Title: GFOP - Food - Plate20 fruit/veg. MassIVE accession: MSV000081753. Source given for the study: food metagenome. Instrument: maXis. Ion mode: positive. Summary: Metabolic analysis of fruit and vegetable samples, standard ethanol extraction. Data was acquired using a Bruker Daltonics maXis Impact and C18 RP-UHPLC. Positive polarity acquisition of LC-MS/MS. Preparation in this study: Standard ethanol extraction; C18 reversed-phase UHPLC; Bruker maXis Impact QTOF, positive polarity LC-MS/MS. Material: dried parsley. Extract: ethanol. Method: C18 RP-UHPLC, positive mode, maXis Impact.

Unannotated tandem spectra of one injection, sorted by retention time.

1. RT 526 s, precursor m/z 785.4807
{184.0727, 39}
{315.1932, 3}
{491.2596, 6}
{492.2663, 2}
{507.2561, 7}
{508.2576, 2}
{519.2933, 5}
{754.5404, 2}
{783.4656, 55}
{785.4802, 100}

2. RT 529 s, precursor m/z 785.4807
{184.0731, 100}
{185.0770, 4}
{491.2620, 7}
{505.2383, 5}
{507.2553, 8}
{519.2945, 7}
{770.5338, 5}
{783.4655, 84}
{785.4802, 77}

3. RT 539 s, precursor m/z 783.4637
{86.0948, 2}
{184.0722, 44}
{185.0742, 2}
{259.2068, 2}
{273.1825, 2}
{313.2732, 2}
{314.2779, 2}
{333.2377, 2}
{335.2567, 3}
{336.2615, 2}
{351.2518, 2}
{493.2787, 5}
{505.2277, 5}
{519.2914, 10}
{585.4611, 2}
{612.4450, 2}
{766.5330, 2}
{780.5203, 2}
{783.4644, 100}

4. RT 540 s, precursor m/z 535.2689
{447.2303, 4}
{475.2123, 4}
{507.2806, 12}
{508.2858, 6}
{533.2516, 4}
{535.2693, 100}

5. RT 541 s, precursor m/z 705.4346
{137.0573, 25}
{147.1158, 5}
{161.0970, 5}
{203.1794, 5}
{231.1764, 8}
{232.1736, 4}
{239.2335, 5}
{249.1834, 18}
{277.1801, 100}
{278.1798, 19}
{279.1841, 5}
{313.2705, 9}
{314.2773, 5}
{351.2155, 8}
{575.5093, 9}
{576.5087, 25}
{577.5037, 6}
{589.4473, 78}
{590.4513, 31}
{591.4517, 8}
{702.5013, 6}
{703.4926, 9}

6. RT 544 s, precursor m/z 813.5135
{184.0732, 15}
{185.0778, 1}
{195.0029, 1}
{242.2007, 1}
{259.2057, 1}
{260.2140, 1}
{261.2168, 1}
{317.2114, 1}
{335.2557, 1}
{336.2664, 1}
{519.2958, 8}
{520.3005, 2}
{535.2913, 4}
{536.2969, 1}
{537.2950, 1}
{612.4729, 1}
{629.4762, 3}
{630.4698, 1}
{751.4584, 1}
{753.4653, 2}
{754.4739, 1}
{755.4628, 1}
{767.4760, 1}
{768.4778, 1}
{769.4786, 1}
{810.5269, 1}
{811.4766, 1}
{813.5130, 100}

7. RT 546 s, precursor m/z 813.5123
{86.0949, 1}
{184.0739, 9}
{185.0775, 1}
{317.1930, 1}
{333.2452, 1}
{335.2573, 2}
{336.2579, 1}
{519.2954, 8}
{520.2972, 1}
{535.2896, 6}
{536.2970, 2}
{627.4638, 1}
{629.4751, 2}
{633.4463, 1}
{639.4326, 1}
{640.4490, 1}
{751.4561, 1}
{753.4700, 3}
{754.4700, 1}
{767.4755, 2}
{768.4694, 1}
{810.5204, 1}
{811.5349, 1}
{813.5129, 100}

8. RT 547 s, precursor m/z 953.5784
{184.0793, 3}
{259.2066, 1}
{313.2747, 2}
{314.2845, 2}
{589.4789, 1}
{590.4763, 2}
{591.5009, 1}
{659.3599, 1}
{697.3393, 3}
{698.3439, 1}
{812.5402, 1}
{813.5129, 1}
{814.5192, 1}
{893.4648, 1}
{949.5665, 1}
{951.5605, 1}
{953.5814, 100}

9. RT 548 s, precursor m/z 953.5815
{135.1171, 2}
{184.0719, 3}
{259.2013, 2}
{260.2104, 3}
{313.2717, 2}
{314.2748, 2}
{335.2572, 2}
{337.2662, 2}
{659.3553, 2}
{813.5242, 2}
{815.5154, 2}
{950.5520, 2}
{951.5596, 3}
{953.5792, 100}

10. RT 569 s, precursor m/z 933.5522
{179.1410, 1}
{184.0743, 1}
{259.2050, 1}
{277.2159, 3}
{309.2415, 1}
{313.2746, 6}
{314.2740, 1}
{335.2567, 2}
{336.2622, 2}
{351.2558, 3}
{352.2600, 1}
{588.4781, 1}
{589.4832, 6}
{590.4825, 4}
{653.3162, 1}
{655.3293, 3}
{656.3369, 1}
{681.3475, 3}
{877.4757, 1}
{931.5379, 1}
{933.5551, 100}

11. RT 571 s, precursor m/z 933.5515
{184.0753, 3}
{239.2320, 2}
{241.1966, 2}
{259.2051, 3}
{277.2168, 19}
{278.2205, 3}
{313.2744, 25}
{314.2760, 5}
{336.2561, 2}
{351.2532, 11}
{352.2604, 2}
{589.4828, 29}
{590.4813, 8}
{607.4992, 2}
{608.4885, 2}
{655.3296, 4}
{681.3331, 2}
{771.4825, 2}
{931.5628, 6}
{933.5539, 100}

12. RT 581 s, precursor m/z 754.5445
{148.9967, 1}
{149.1337, 1}
{184.0726, 6}
{185.0775, 1}
{241.1960, 1}
{259.2071, 3}
{313.2750, 7}
{314.2782, 2}
{333.2472, 1}
{334.2439, 1}
{337.2758, 2}
{338.2750, 1}
{585.4504, 3}
{586.4514, 1}
{589.4838, 1}
{751.5314, 1}
{752.5613, 1}
{754.5446, 100}

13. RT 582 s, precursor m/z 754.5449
{109.0996, 1}
{133.1008, 1}
{148.9986, 2}
{149.0933, 1}
{161.1339, 2}
{175.1498, 2}
{184.0735, 16}
{185.0795, 1}
{219.1723, 2}
{239.2364, 1}
{241.1918, 1}
{259.2059, 7}
{260.2047, 1}
{275.2066, 1}
{311.2596, 1}
{313.2747, 11}
{314.2786, 2}
{333.2392, 4}
{334.2459, 2}
{337.2775, 2}
{572.4796, 1}
{585.4498, 5}
{586.4547, 1}
{589.4844, 2}
{590.4908, 1}
{629.5411, 1}
{751.5239, 3}
{754.5430, 100}

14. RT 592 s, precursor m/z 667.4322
{111.1158, 3}
{283.1067, 9}
{295.1060, 3}
{301.1165, 6}
{311.1030, 15}
{313.1168, 8}
{329.1129, 100}
{330.1167, 21}
{331.1150, 3}
{339.0982, 7}
{357.1071, 94}
{358.1122, 21}
{371.1262, 6}
{389.1337, 83}
{390.1393, 15}
{622.0253, 9}

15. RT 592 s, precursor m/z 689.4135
{379.0894, 59}
{380.0947, 13}
{381.1024, 4}
{411.1159, 100}
{412.1167, 24}
{413.1183, 5}
{689.4135, 17}

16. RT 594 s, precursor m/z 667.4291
{97.0978, 4}
{147.1134, 3}
{273.1220, 4}
{283.1039, 11}
{295.1062, 3}
{301.1191, 3}
{311.1030, 20}
{312.1066, 4}
{313.1191, 8}
{314.1234, 3}
{329.1128, 85}
{330.1180, 20}
{331.1385, 4}
{339.0996, 9}
{357.1082, 100}
{358.1111, 16}
{371.1208, 6}
{389.1346, 79}
{390.1383, 22}
{622.0266, 22}
{623.0259, 5}
{665.3976, 4}
{665.4890, 3}

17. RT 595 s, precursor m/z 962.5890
{337.2726, 1}
{681.3441, 7}
{682.3506, 2}
{683.3605, 6}
{684.3648, 2}
{799.5261, 1}
{962.5895, 100}

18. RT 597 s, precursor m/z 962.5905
{338.2791, 1}
{681.3453, 7}
{682.3466, 2}
{683.3575, 6}
{684.3683, 2}
{799.5330, 2}
{962.5894, 100}

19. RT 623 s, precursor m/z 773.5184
{104.1073, 1}
{184.0726, 19}
{185.0718, 1}
{195.0012, 1}
{309.2392, 1}
{312.2673, 1}
{313.2717, 1}
{335.2571, 1}
{337.2721, 1}
{467.2565, 1}
{493.2770, 10}
{494.2827, 2}
{495.2927, 2}
{496.3049, 1}
{519.2947, 4}
{521.3109, 4}
{522.3104, 1}
{523.3131, 1}
{587.4722, 1}
{599.5147, 1}
{601.4477, 1}
{637.4940, 1}
{769.4641, 1}
{770.4824, 1}
{771.4909, 1}
{773.5168, 100}

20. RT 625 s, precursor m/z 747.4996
{95.0869, 2}
{105.0689, 2}
{135.1206, 2}
{148.9968, 13}
{184.0706, 2}
{261.2185, 2}
{307.2290, 2}
{309.2444, 4}
{311.2580, 2}
{313.2706, 2}
{335.2606, 3}
{337.2701, 3}
{467.2544, 3}
{469.2788, 2}
{491.2604, 10}
{492.2635, 3}
{497.3134, 5}
{498.3139, 2}
{575.4969, 4}
{589.4821, 2}
{599.5018, 3}
{600.5047, 2}
{603.5269, 2}
{621.4841, 9}
{622.4893, 5}
{623.4895, 2}
{745.4754, 12}
{747.5005, 100}

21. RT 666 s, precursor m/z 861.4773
{583.2508, 8}
{584.2541, 2}
{585.2448, 1}
{605.2374, 4}
{606.2429, 2}
{858.2490, 1}
{859.4683, 1}
{861.4770, 100}

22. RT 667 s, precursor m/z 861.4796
{329.0262, 1}
{583.2557, 9}
{584.2623, 4}
{585.2559, 2}
{605.2350, 4}
{606.2413, 2}
{745.4827, 1}
{861.4752, 100}

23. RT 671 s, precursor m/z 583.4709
{305.1717, 100}
{306.1746, 15}
{307.1878, 9}
{558.0175, 4}
{583.4701, 18}

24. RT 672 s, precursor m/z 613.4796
{335.1829, 100}
{336.1862, 26}
{613.4788, 14}

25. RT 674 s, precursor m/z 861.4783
{270.9902, 1}
{583.2489, 9}
{584.2561, 1}
{585.2527, 1}
{605.2407, 5}
{606.2359, 1}
{607.2367, 1}
{638.4705, 1}
{745.4750, 1}
{861.4750, 100}

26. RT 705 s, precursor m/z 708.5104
{439.2051, 10}
{495.2659, 61}
{496.2675, 22}
{497.2714, 5}
{551.3289, 83}
{552.3300, 30}
{553.3357, 7}
{607.3912, 100}
{608.3964, 43}
{609.3988, 7}
{663.4524, 89}
{664.4551, 43}
{665.4623, 8}
{708.5135, 3}

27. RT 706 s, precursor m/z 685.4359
{685.4356, 100}

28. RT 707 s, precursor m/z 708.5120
{439.2040, 9}
{495.2668, 62}
{496.2699, 22}
{497.2736, 3}
{551.3286, 90}
{552.3314, 34}
{553.3372, 6}
{607.3921, 100}
{608.3955, 45}
{609.3972, 9}
{663.4533, 88}
{664.4578, 46}
{665.4583, 11}

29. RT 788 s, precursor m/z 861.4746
{216.9260, 1}
{226.9523, 1}
{270.9749, 1}
{283.0201, 1}
{323.1858, 1}
{329.0274, 1}
{352.8957, 1}
{583.2515, 12}
{584.2566, 3}
{585.2612, 1}
{598.4918, 1}
{605.2383, 5}
{606.2407, 2}
{607.2509, 2}
{639.4999, 1}
{859.5305, 1}
{861.4763, 100}
